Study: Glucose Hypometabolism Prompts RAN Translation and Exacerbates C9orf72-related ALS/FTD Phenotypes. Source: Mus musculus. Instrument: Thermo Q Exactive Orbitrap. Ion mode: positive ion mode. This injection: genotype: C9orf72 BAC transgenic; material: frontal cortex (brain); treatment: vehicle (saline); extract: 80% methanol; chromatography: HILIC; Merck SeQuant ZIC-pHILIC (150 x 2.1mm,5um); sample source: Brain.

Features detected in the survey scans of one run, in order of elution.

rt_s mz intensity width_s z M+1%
172 372.273 6.1e4 8 - -
172 554.254 6.0e4 13 - -
172 258.205 5.9e4 13 - -
172 144.101 5.7e4 53 - -
172 248.200 5.5e4 22 - -
172 561.264 5.2e4 16 - -
172 208.205 5.2e4 15 - -
172 378.318 4.5e4 18 - -
172 376.221 4.4e4 6 - -
172 169.096 4.4e4 108 - -
172 255.169 4.3e4 5 - -
172 174.112 4.3e4 43 - -
172 360.273 4.3e4 9 - -
172 578.336 4.0e4 5 - -
172 377.227 3.9e4 48 - -
172 240.231 3.6e4 47 - -
172 257.148 3.5e4 18 - -
172 258.115 3.3e4 9 - -
172 188.127 3.3e4 32 - -
172 181.133 2.9e4 13 - -
172 256.226 2.8e4 7 - -
173 173.078 4.0e5 6 - -
173 515.313 3.9e5 9 1 31
173 245.185 3.9e5 6 - -
173 308.257 3.4e5 24 1 23
173 497.302 2.6e5 9 1 28
173 345.179 2.2e5 6 - -
173 111.091 1.9e5 10 - -
173 220.205 1.7e5 20 1 17
173 462.265 1.6e5 10 1 30
173 402.203 1.4e5 5 - -
173 342.237 1.4e5 6 - -
173 165.102 1.4e5 10 - -
173 169.133 1.2e5 9 - -
173 112.075 1.2e5 10 - -
173 89.059 1.2e5 7 - -
173 350.162 1.2e5 5 - -
173 270.096 1.1e5 6 - -
173 200.200 1.0e5 15 - -
173 120.080 9.9e4 15 - -
173 133.085 8.7e4 9 - -
173 172.205 8.4e4 13 - -
173 252.158 8.2e4 7 - -
173 262.215 7.9e4 26 - -
173 388.268 7.4e4 9 - -
173 301.117 7.4e4 9 - -
173 213.122 7.3e4 18 - -
173 319.127 7.2e4 5 - -
173 529.292 6.4e4 6 - -
173 402.283 6.3e4 7 - -
173 396.248 6.2e4 5 - -
173 225.134 5.2e4 9 - -
173 381.161 5.2e4 5 - -
173 196.132 5.1e4 9 - -
173 184.169 5.1e4 15 - -
173 306.241 4.8e4 20 - -
173 143.081 4.7e4 169 - -
173 514.282 4.3e4 10 - -
173 439.290 4.2e4 7 - -
173 227.138 4.2e4 7 - -
173 228.122 4.2e4 7 - -
173 375.299 4.1e4 15 - -
173 325.104 4.1e4 5 - -
173 272.221 4.1e4 34 - -
173 258.242 3.5e4 14 - -
173 286.200 3.3e4 7 - -
173 296.200 3.1e4 22 - -
173 211.143 3.1e4 10 - -
173 334.273 3.0e4 27 - -
173 158.081 2.8e4 51 - -
173 118.065 2.8e4 14 - -
173 200.127 2.6e4 17 - -
173 228.158 2.5e4 10 - -
174 311.195 2.0e5 7 - -
174 230.174 1.8e5 9 - -
174 353.231 1.3e5 7 - -
174 335.220 9.9e4 7 - -
174 333.143 8.4e4 6 - -
174 323.224 8.2e4 7 - -
174 214.143 7.5e4 10 - -
174 150.058 6.7e4 6 - -
174 265.154 6.4e4 7 - -
174 271.164 6.4e4 11 - -
174 490.284 4.7e4 8 - -
174 345.090 4.7e4 7 - -
174 496.311 4.6e4 6 - -
174 248.163 4.5e4 17 - -
174 154.086 4.5e4 49 - -
174 332.242 4.0e4 9 - -
174 356.216 4.0e4 7 - -
174 194.084 3.8e4 16 - -
174 202.143 3.4e4 18 - -
174 382.232 3.3e4 6 - -
174 202.107 3.1e4 43 - -
174 398.170 2.8e4 15 - -
174 276.231 2.5e4 20 - -
176 239.138 1.4e5 9 - -
176 248.127 6.9e4 7 - -
176 212.164 6.4e4 9 - -
176 400.242 5.9e4 18 - -
176 190.107 4.6e4 14 - -
176 362.252 4.6e4 7 - -
176 298.185 3.0e4 20 - -
176 160.096 2.7e4 91 - -
177 560.260 1.4e5 19 - -
177 206.138 6.2e4 9 - -
177 100.112 5.5e4 181 - -
177 148.060 5.0e4 167 - -
177 360.164 4.2e4 9 - -
177 238.143 3.9e4 10 - -
177 157.097 3.7e4 157 - -
177 214.216 3.7e4 53 - -
178 294.241 8.7e4 38 - -
178 234.184 4.5e4 32 - -
178 187.107 3.6e4 15 - -
180 168.113 2.8e4 20 - -
180 142.097 2.4e4 19 - -
181 155.117 3.2e5 29 - -
181 243.098 6.2e4 14 - -
181 218.189 3.7e4 32 - -
181 152.081 2.6e4 128 - -
181 133.071 2.4e4 123 - -
182 446.258 2.9e4 14 - -
183 231.169 6.0e4 32 - -
183 688.934 2.6e4 28 - -
183 184.107 2.3e4 30 - -
185 156.121 3.4e4 24 - -
186 122.547 2.6e4 9 - -
186 230.230 2.4e4 130 - -
187 206.190 3.5e5 34 1 16
187 270.147 2.8e4 28 - -
192 172.111 2.3e4 25 - -
195 113.107 2.6e4 135 - -
196 151.086 4.6e4 99 - -
196 194.153 2.1e4 28 - -
197 322.908 3.4e4 20 - -
197 145.985 2.6e4 57 - -
199 184.060 1.7e5 20 - -
199 131.117 4.4e4 38 - -
199 276.026 4.1e4 11 - -
199 199.990 2.9e4 14 - -
199 438.377 2.2e4 123 - -
200 220.169 9.4e4 35 - -
200 260.185 4.5e4 32 - -
200 79.021 4.2e4 15 - -
200 122.547 3.2e4 12 - -
200 273.166 2.5e4 50 - -
200 128.081 2.4e4 25 - -
200 163.086 2.3e4 49 - -
200 142.049 2.3e4 31 - -
200 248.176 2.2e4 38 - -
200 154.122 2.2e4 16 - -
201 219.173 2.7e5 52 1 19
202 120.065 8.1e4 17 - -
202 147.055 2.4e4 80 - -
202 354.283 2.2e4 33 - -
204 97.076 2.6e5 23 1 8
204 140.143 3.1e4 29 - -
204 88.112 2.7e4 156 - -
204 79.989 2.6e4 30 - -
204 146.059 2.5e4 30 - -
204 234.169 2.4e4 125 - -
205 191.163 2.1e4 104 - -
206 115.050 2.5e4 121 - -
206 87.044 2.2e4 126 - -
207 102.091 3.2e5 5 - -
207 391.282 2.9e5 5 1 23
207 119.060 2.6e5 10 - -
207 136.021 1.9e5 5 - -
207 536.163 1.5e5 5 1 51
207 213.159 1.4e5 5 - -
207 79.041 1.2e5 9 - -
207 228.231 1.1e5 25 - -
207 610.181 1.1e5 5 - -
207 186.185 1.0e5 84 - -
207 165.084 8.4e4 16 - -
207 611.182 7.8e4 6 - -
207 278.210 5.5e4 76 - -
207 684.200 5.0e4 10 - -
207 230.247 5.0e4 56 - -
207 281.229 4.8e4 53 - -
207 758.218 3.9e4 19 - -
207 108.044 2.7e4 36 - -
209 192.174 1.1e5 32 - -
209 120.065 6.3e4 11 - -
209 241.203 3.9e4 47 - -
210 123.058 3.6e5 8 - -
210 236.200 1.6e5 36 1 17
210 144.065 9.7e4 29 - -
210 234.161 4.2e4 32 - -
210 185.091 3.5e4 42 - -
210 134.060 2.5e4 122 - -
210 127.060 2.3e4 19 - -
210 190.158 2.2e4 60 - -
211 144.174 1.1e5 22 - -
211 80.049 1.0e5 130 - -
211 216.159 4.1e4 82 - -
211 535.319 3.9e4 26 - -
211 135.055 3.1e4 159 - -
211 155.053 2.3e4 48 - -
211 75.100 2.2e4 125 - -
212 161.091 2.7e5 23 1 8
212 112.112 8.5e4 194 - -
212 175.047 7.4e4 19 - -
212 123.069 4.5e4 5 - -
212 136.039 4.1e4 19 - -
212 97.039 4.0e4 82 - -
212 139.122 3.9e4 52 - -
212 327.007 2.9e4 130 - -
212 98.060 2.8e4 50 - -
214 177.065 2.1e5 17 1 11
214 171.076 4.0e4 169 - -
214 173.164 2.2e4 77 - -
215 154.049 2.1e5 19 - -
215 150.127 4.7e4 31 - -
215 194.190 2.2e4 39 - -
216 206.153 5.5e4 26 - -
217 280.226 2.3e5 58 - -
217 297.101 6.0e4 36 - -
217 202.179 4.8e4 35 - -
217 158.190 3.0e4 58 - -
217 152.143 2.1e4 20 - -
219 235.118 3.1e4 21 - -
220 150.058 1.2e5 18 - -
220 137.070 8.1e4 28 - -
220 150.077 4.4e4 20 - -
220 200.237 2.5e4 34 - -
221 191.081 2.9e4 19 - -
224 143.117 6.0e4 25 - -
224 162.112 2.7e4 24 - -
225 127.086 2.1e5 23 1 7
225 167.092 1.4e5 21 - -
225 170.092 8.0e4 32 - -
225 264.195 2.9e4 63 - -
227 147.076 1.4e5 20 - -
227 133.076 5.3e4 23 - -
228 150.091 2.7e4 77 - -
228 188.164 2.3e4 25 - -
229 126.127 3.8e5 32 - -
229 134.071 3.1e4 125 - -
231 148.096 1.2e5 44 - -
231 178.158 1.1e5 29 - -
231 247.096 3.6e4 162 - -
231 224.127 3.6e4 45 - -
231 186.221 2.8e4 49 - -
232 141.102 2.0e5 32 1 8
234 127.131 3.5e4 35 - -
234 173.077 2.1e4 66 - -
235 126.066 3.7e4 161 - -
235 200.127 2.6e4 43 - -
236 188.091 2.9e4 26 - -
236 282.118 2.2e4 14 - -
238 402.232 2.8e4 45 - -
238 218.153 2.3e4 99 - -
242 86.023 3.4e4 85 - -
242 193.108 2.2e4 22 - -
243 211.126 5.1e4 89 - -
243 192.137 4.7e4 29 - -
243 168.945 2.4e4 89 - -
244 266.210 2.7e5 41 1 19
244 140.081 5.4e4 23 - -
244 202.216 3.6e4 72 - -
244 202.143 2.7e4 73 - -
244 152.106 2.7e4 31 - -
244 567.694 2.2e4 34 - -
246 256.132 4.3e4 35 - -
248 246.242 3.1e4 70 - -
248 188.143 2.2e4 35 - -
250 191.121 4.7e4 33 - -
251 120.055 8.4e4 72 - -
251 170.080 4.0e4 30 - -
251 165.146 2.5e4 31 - -
253 136.112 1.0e5 39 - -
255 164.143 2.1e5 31 - -
255 132.065 2.2e4 126 - -
258 149.070 7.7e4 37 - -
261 252.195 1.4e5 43 1 19
261 174.148 8.2e4 24 - -
263 328.210 1.9e5 29 - -
263 549.318 3.7e4 78 1 32
263 217.154 3.3e4 35 - -
263 109.076 3.2e4 167 - -
265 252.108 1.4e5 26 1 12
265 358.205 4.8e4 34 - -
265 181.096 2.5e4 128 - -
265 163.125 2.1e4 64 - -
266 130.153 3.3e4 12 - -
266 290.268 2.4e4 102 - -
269 162.127 4.8e4 26 - -
270 178.122 1.7e5 22 1 9
270 166.097 1.6e5 273 - -
270 128.070 7.4e4 177 - -
270 122.060 5.0e4 31 - -
270 329.214 3.5e4 29 - -
270 176.143 3.4e4 47 - -
270 166.122 2.6e4 20 - -
272 167.081 7.1e4 19 - -
272 142.086 6.4e4 23 - -
273 130.153 5.4e4 15 - -
273 130.155 5.0e4 16 - -
273 532.292 2.6e4 61 - -
274 116.070 2.9e5 20 1 7
274 100.039 4.7e4 89 - -
276 464.298 2.4e4 15 - -
277 145.097 4.2e4 28 - -
277 131.156 3.1e4 24 - -
278 204.994 7.2e4 165 - -
278 133.105 4.0e4 169 - -
280 391.282 2.6e5 5 1 29
280 213.159 1.3e5 5 - -
280 610.182 8.5e4 8 1 56
280 537.164 5.2e4 5 - -
280 162.058 5.2e4 8 - -
280 156.998 4.5e4 14 - -
280 257.148 2.8e4 44 - -
280 685.200 2.6e4 37 - -
280 393.296 2.6e4 28 - -
280 225.195 2.2e4 129 - -
280 253.179 2.1e4 45 - -
281 244.153 6.7e4 22 - -
281 122.547 3.9e4 15 - -
281 128.081 2.2e4 89 - -
282 162.076 6.3e4 22 - -
282 146.081 3.4e4 160 - -
282 131.089 2.5e4 49 - -
282 155.154 2.2e4 30 - -
284 194.153 1.8e5 32 1 13
284 210.112 1.1e5 42 - -
284 264.158 2.8e4 29 - -
285 201.138 8.8e4 37 - -
285 186.127 3.2e4 36 - -
286 319.064 5.9e4 13 - -
288 297.082 1.4e5 16 1 11
288 137.045 1.3e5 41 - -
288 174.127 8.9e4 183 - -
288 322.909 3.5e4 87 - -
288 266.138 2.9e4 24 - -
289 284.163 6.9e4 31 - -
289 248.163 3.2e4 95 - -
289 185.114 2.9e4 124 - -
289 262.981 2.7e4 67 - -
289 252.157 2.3e4 8 - -
289 185.021 2.2e4 80 - -
290 200.106 3.1e4 28 - -
290 162.008 3.0e4 47 - -
290 244.932 3.0e4 89 - -
292 273.072 2.2e5 16 1 13
292 155.070 1.4e5 15 - -
292 240.101 1.2e5 20 1 18
292 151.061 5.5e4 22 - -
292 111.044 3.4e4 18 - -
293 314.180 1.1e5 19 - -
293 222.004 7.8e4 36 - -
293 279.080 3.8e4 11 - -
293 250.179 3.5e4 59 - -
295 208.074 2.3e4 49 - -
296 170.117 4.0e4 27 - -
296 179.994 2.7e4 119 - -
297 283.102 4.6e4 17 - -
297 266.174 2.4e4 25 - -
298 248.169 1.9e5 185 - -
298 232.169 6.5e4 25 - -
298 182.190 3.1e4 37 - -
298 184.107 2.6e4 87 - -
298 148.112 2.3e4 17 - -
298 183.061 2.3e4 48 - -
298 208.107 2.2e4 81 - -
300 293.169 1.1e5 18 - -
300 377.144 5.5e4 20 - -
300 176.139 3.3e4 36 - -
301 111.091 5.1e4 8 - -
301 174.185 3.6e4 29 - -
301 166.051 3.1e4 29 - -
301 192.114 3.1e4 13 - -
301 190.122 3.0e4 19 - -
301 234.158 2.7e4 11 - -
302 372.076 2.6e5 13 1 15
302 164.081 5.3e4 24 - -
302 193.133 4.3e4 11 - -
302 180.044 4.1e4 60 - -
302 200.164 3.7e4 16 - -
302 184.111 3.1e4 18 - -
302 151.130 2.5e4 26 - -
302 168.138 2.5e4 9 - -
304 102.127 2.2e5 5 1 9
304 130.122 8.9e4 11 - -
304 371.079 5.9e4 10 - -
304 415.264 3.9e4 12 - -
304 154.122 3.8e4 27 - -
304 329.004 3.7e4 34 - -
305 164.106 1.5e5 16 - -
305 152.070 8.6e4 71 - -
305 203.138 7.1e4 12 - -
305 390.087 6.5e4 9 - -
305 494.016 4.3e4 13 - -
305 186.112 3.7e4 6 - -
306 102.127 3.6e5 8 1 6
306 150.127 1.9e5 13 - -
306 206.991 5.7e4 164 - -
306 170.153 4.5e4 13 - -
